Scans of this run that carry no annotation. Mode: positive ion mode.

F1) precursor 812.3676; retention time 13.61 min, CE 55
179.085[100.0]; 178.077[53.3]; 72.081[9.1]; 113.071[6.8]; 180.089[6.4]; 155.118[6.2]; 102.055[3.4]; 84.081[3.2]; 98.060[2.7]; 112.112[2.4]

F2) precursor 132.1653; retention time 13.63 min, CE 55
89.116[100.0]; 88.113[59.3]; 132.166[10.7]; 90.119[5.4]; 87.100[3.1]

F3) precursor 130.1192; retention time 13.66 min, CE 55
88.113[100.0]; 89.116[3.6]; 86.097[3.1]

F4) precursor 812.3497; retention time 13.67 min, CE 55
179.085[100.0]; 178.077[50.0]; 72.081[8.6]; 155.118[6.6]; 180.088[6.4]; 113.071[6.2]; 84.081[3.3]; 98.060[3.1]; 102.055[3.0]; 112.112[2.3]; 74.024[2.2]

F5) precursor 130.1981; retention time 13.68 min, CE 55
88.112[100.0]; 89.116[5.8]; 86.097[2.1]

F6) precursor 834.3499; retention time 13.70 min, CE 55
179.085[100.0]; 178.077[38.3]; 180.089[22.7]; 181.092[4.2]; 76.095[3.5]; 104.062[3.0]; 116.081[2.7]; 161.138[2.2]; 115.078[2.1]

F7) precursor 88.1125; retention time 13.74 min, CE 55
88.113[100.0]; 61.029[23.7]; 72.045[15.6]; 70.066[3.0]; 53.003[2.4]; 59.043[1.0]

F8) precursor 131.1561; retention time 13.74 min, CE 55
88.113[100.0]; 89.116[12.8]; 86.097[2.3]

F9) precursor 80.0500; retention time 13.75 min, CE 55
80.050[100.0]; 53.039[3.2]; 63.999[0.9]

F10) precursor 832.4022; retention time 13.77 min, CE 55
179.085[100.0]; 178.077[37.4]; 180.088[24.3]; 72.081[9.2]; 157.124[6.5]; 115.078[5.2]; 98.060[2.4]; 104.062[2.3]; 84.081[2.2]

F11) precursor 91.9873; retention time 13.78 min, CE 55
53.039[100.0]; 65.039[77.5]; 89.002[27.6]; 51.024[23.0]; 59.931[22.4]; 55.908[12.5]

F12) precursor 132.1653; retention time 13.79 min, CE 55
89.116[100.0]; 88.113[57.6]; 132.166[11.9]; 90.119[5.2]; 87.100[3.2]; 86.097[2.0]

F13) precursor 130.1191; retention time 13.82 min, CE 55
88.112[100.0]; 89.116[3.8]; 86.097[3.4]

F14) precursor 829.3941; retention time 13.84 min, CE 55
179.085[100.0]; 178.077[41.1]; 72.081[8.6]; 180.089[7.6]; 155.118[7.1]; 113.071[6.2]; 102.055[3.2]; 98.061[2.8]; 198.124[2.5]; 112.112[2.4]; 84.081[2.2]

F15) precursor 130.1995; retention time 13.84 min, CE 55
88.113[100.0]; 89.116[5.8]

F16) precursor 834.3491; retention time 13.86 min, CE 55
179.085[100.0]; 178.077[39.3]; 180.089[25.1]; 181.092[3.8]; 744.230[3.2]; 74.024[2.6]; 117.100[2.3]; 87.959[2.1]; 101.919[2.0]

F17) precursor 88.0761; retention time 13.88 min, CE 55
88.076[100.0]; 61.029[60.6]; 72.045[28.8]; 70.066[12.8]; 53.003[6.1]; 83.951[2.5]; 68.059[2.1]

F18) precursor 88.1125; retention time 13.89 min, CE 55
88.113[100.0]; 61.029[21.4]; 72.045[11.9]; 70.066[2.2]; 53.003[1.9]; 61.981[1.0]

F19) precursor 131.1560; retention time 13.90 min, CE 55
88.113[100.0]; 89.116[4.2]

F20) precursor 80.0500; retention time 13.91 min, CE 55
80.050[100.0]; 53.039[3.2]; 63.998[1.0]

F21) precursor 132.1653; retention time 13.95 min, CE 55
89.116[100.0]; 88.113[58.0]; 132.166[11.9]; 90.119[5.7]; 87.100[3.4]

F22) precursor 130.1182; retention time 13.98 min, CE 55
88.113[100.0]; 86.097[3.5]; 89.116[3.3]

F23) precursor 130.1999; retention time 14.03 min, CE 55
88.113[100.0]; 89.116[5.6]; 86.097[3.7]

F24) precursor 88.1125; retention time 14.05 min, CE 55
88.113[100.0]; 61.029[26.9]; 72.045[13.5]; 70.066[2.5]; 53.003[2.2]

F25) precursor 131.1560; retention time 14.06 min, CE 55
88.113[100.0]; 89.116[12.6]; 86.097[2.7]

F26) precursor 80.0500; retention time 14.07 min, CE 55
80.050[100.0]; 53.039[3.3]; 63.998[1.0]

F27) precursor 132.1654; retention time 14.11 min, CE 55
89.116[100.0]; 88.113[57.7]; 132.166[10.4]; 90.119[4.8]; 87.100[3.5]

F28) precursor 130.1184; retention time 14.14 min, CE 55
88.113[100.0]; 89.116[4.3]; 86.097[3.6]

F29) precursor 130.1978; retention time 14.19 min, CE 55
88.113[100.0]; 89.116[3.6]

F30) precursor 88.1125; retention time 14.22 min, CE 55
88.113[100.0]; 61.029[22.4]; 72.045[13.3]; 70.066[1.8]; 53.003[1.4]; 51.901[1.1]

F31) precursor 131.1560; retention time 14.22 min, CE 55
88.113[100.0]; 89.116[8.9]; 86.097[2.7]

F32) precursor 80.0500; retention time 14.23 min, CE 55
80.050[100.0]; 53.039[2.9]; 63.999[1.2]

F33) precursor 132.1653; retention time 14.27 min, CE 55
89.116[100.0]; 88.113[60.2]; 132.166[11.4]; 90.119[5.5]; 87.100[3.3]; 86.097[2.4]

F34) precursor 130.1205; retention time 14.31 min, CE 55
88.113[100.0]; 86.097[5.0]

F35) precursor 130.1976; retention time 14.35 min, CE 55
88.113[100.0]; 89.116[4.5]

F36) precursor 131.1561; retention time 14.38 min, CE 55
88.113[100.0]; 89.116[13.5]

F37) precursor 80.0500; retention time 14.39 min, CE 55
80.050[100.0]; 53.039[3.2]; 63.998[1.0]

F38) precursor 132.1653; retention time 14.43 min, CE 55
89.116[100.0]; 88.113[58.5]; 132.166[12.4]; 90.119[5.7]; 87.100[3.7]

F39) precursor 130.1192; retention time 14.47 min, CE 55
88.113[100.0]

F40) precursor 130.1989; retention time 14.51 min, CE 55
88.113[100.0]; 89.116[4.0]

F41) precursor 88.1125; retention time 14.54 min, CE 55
88.113[100.0]; 61.029[27.4]; 72.045[15.7]; 70.066[4.4]; 53.003[1.8]

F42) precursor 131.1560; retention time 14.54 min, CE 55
88.113[100.0]; 89.116[10.5]; 86.097[2.5]

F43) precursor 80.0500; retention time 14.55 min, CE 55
80.050[100.0]; 53.039[3.9]; 63.998[0.9]

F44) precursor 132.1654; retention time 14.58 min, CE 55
89.116[100.0]; 88.113[57.1]; 132.166[10.4]; 90.119[4.8]; 87.100[3.7]; 86.097[2.1]

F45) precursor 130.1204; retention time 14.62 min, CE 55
88.113[100.0]; 86.097[3.1]

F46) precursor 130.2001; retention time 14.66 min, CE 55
88.112[100.0]; 89.116[5.0]; 86.097[3.1]

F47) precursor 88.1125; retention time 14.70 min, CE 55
88.113[100.0]; 61.029[19.7]; 72.045[11.6]; 70.066[5.6]; 53.003[2.0]; 54.925[0.9]

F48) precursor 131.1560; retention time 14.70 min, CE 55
88.113[100.0]; 89.116[17.4]

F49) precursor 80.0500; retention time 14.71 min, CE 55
80.050[100.0]; 53.039[3.1]; 63.999[0.9]

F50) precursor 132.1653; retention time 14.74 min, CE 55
89.116[100.0]; 88.113[62.1]; 132.166[11.7]; 90.119[5.2]; 87.100[3.8]; 86.097[2.1]

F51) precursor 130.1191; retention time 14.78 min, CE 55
88.113[100.0]; 89.116[2.8]

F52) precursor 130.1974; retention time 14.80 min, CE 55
88.113[100.0]; 89.116[5.5]; 86.097[2.9]

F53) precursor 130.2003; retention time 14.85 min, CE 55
88.113[100.0]; 89.116[4.4]; 86.097[3.0]

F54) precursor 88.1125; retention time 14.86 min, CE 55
88.113[100.0]; 61.029[22.7]; 72.045[10.8]; 70.066[2.5]; 53.003[1.5]

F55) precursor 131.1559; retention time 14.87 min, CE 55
88.113[100.0]; 89.116[9.6]; 86.097[2.7]

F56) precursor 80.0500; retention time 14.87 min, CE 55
80.050[100.0]; 53.039[3.1]; 63.998[1.2]

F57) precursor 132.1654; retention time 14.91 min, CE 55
89.116[100.0]; 88.113[59.4]; 132.166[10.3]; 90.119[5.2]; 87.100[3.3]

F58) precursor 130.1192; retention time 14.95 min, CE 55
88.113[100.0]; 89.116[4.9]; 86.097[3.8]

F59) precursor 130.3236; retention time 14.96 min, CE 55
88.112[100.0]; 89.116[4.4]; 86.097[4.1]

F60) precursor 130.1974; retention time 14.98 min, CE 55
88.113[100.0]; 89.116[4.6]; 86.097[2.2]

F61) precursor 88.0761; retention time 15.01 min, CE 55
88.076[100.0]; 61.029[54.2]; 72.045[30.2]; 70.066[9.8]; 53.003[5.0]; 60.045[2.2]

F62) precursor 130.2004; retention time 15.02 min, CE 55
88.113[100.0]; 89.116[4.1]; 86.097[2.2]

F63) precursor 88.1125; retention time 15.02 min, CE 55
88.113[100.0]; 61.029[20.0]; 72.045[16.1]; 70.066[3.2]; 53.003[2.3]; 72.999[1.5]

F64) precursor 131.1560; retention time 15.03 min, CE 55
88.112[100.0]; 89.116[10.5]; 86.097[2.4]

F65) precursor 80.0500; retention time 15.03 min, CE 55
80.050[100.0]; 53.039[3.2]; 63.999[0.9]

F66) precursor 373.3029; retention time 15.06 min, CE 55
130.159[100.0]; 91.058[52.3]; 88.113[45.8]; 179.085[33.3]; 178.078[16.0]; 270.977[7.8]; 95.086[4.9]; 73.047[4.8]; 93.055[4.7]; 180.089[4.2]; 305.018[4.0]; 109.101[3.9]; 105.069[3.9]; 57.071[3.9]

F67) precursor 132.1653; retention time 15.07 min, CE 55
89.116[100.0]; 88.113[58.3]; 132.166[11.2]; 90.119[5.0]; 87.100[3.6]

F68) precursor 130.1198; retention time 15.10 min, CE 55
88.113[100.0]; 89.116[2.8]

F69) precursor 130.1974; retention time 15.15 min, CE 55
88.113[100.0]; 89.116[5.2]; 86.097[4.7]

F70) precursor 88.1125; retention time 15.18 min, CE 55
88.113[100.0]; 61.029[21.1]; 72.045[13.7]; 53.003[1.8]; 70.066[1.8]

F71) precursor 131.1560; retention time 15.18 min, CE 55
88.113[100.0]; 89.116[10.3]

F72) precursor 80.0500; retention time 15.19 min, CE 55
80.050[100.0]; 53.039[2.8]; 63.999[1.2]

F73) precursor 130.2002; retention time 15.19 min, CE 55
88.113[100.0]; 89.116[3.6]; 86.097[3.5]

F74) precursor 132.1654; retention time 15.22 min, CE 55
89.116[100.0]; 88.113[60.2]; 132.166[10.8]; 90.119[5.8]; 87.100[3.8]; 86.097[2.0]

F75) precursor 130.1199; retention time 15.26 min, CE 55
88.113[100.0]; 86.097[3.8]; 89.116[2.6]

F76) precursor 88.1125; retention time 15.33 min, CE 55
88.113[100.0]; 61.029[17.4]; 72.045[11.6]; 70.066[3.8]; 53.003[2.4]; 72.999[1.1]

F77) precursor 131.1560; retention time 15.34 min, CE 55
88.113[100.0]; 89.116[14.2]; 86.097[3.0]

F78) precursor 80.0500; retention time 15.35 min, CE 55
80.050[100.0]; 53.039[2.9]; 63.999[0.9]

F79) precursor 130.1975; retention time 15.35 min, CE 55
88.113[100.0]; 89.116[5.9]; 86.097[3.7]

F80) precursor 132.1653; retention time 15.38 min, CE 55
89.116[100.0]; 88.113[59.5]; 132.166[11.2]; 90.119[5.0]; 87.100[3.4]

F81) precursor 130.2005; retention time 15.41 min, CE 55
88.113[100.0]; 89.116[5.3]; 86.097[3.3]

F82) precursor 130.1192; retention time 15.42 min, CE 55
88.113[100.0]; 89.116[3.8]; 86.097[3.1]

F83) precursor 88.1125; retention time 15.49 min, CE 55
88.113[100.0]; 61.029[16.7]; 72.045[13.7]; 70.066[2.5]; 53.003[2.3]; 64.917[0.9]

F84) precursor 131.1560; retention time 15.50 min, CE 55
88.113[100.0]; 89.116[10.4]

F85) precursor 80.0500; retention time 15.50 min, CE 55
80.050[100.0]; 53.039[3.3]; 63.999[1.1]

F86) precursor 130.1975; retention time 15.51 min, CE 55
88.113[100.0]; 89.116[4.8]

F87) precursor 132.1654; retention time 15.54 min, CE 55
89.116[100.0]; 88.113[60.2]; 132.166[11.5]; 90.119[5.2]; 87.100[3.2]; 86.097[2.2]

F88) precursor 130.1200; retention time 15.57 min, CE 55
88.113[100.0]; 89.116[4.5]; 86.097[3.5]

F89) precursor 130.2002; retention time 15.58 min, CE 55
88.113[100.0]; 89.116[4.7]; 86.097[3.2]

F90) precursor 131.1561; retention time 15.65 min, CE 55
88.113[100.0]; 89.116[12.6]

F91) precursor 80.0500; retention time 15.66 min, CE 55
80.050[100.0]; 53.039[3.0]; 63.999[1.1]

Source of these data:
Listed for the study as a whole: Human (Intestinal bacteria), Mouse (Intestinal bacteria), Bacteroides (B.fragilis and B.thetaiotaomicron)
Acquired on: Thermo Q-Exactive HF
This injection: method: Fmoc-derivatization-LC-HRMS; treatment: 13C-labelled inulin tracer; material: microbial cells; time: 24 h; sample source: Human feces
Title: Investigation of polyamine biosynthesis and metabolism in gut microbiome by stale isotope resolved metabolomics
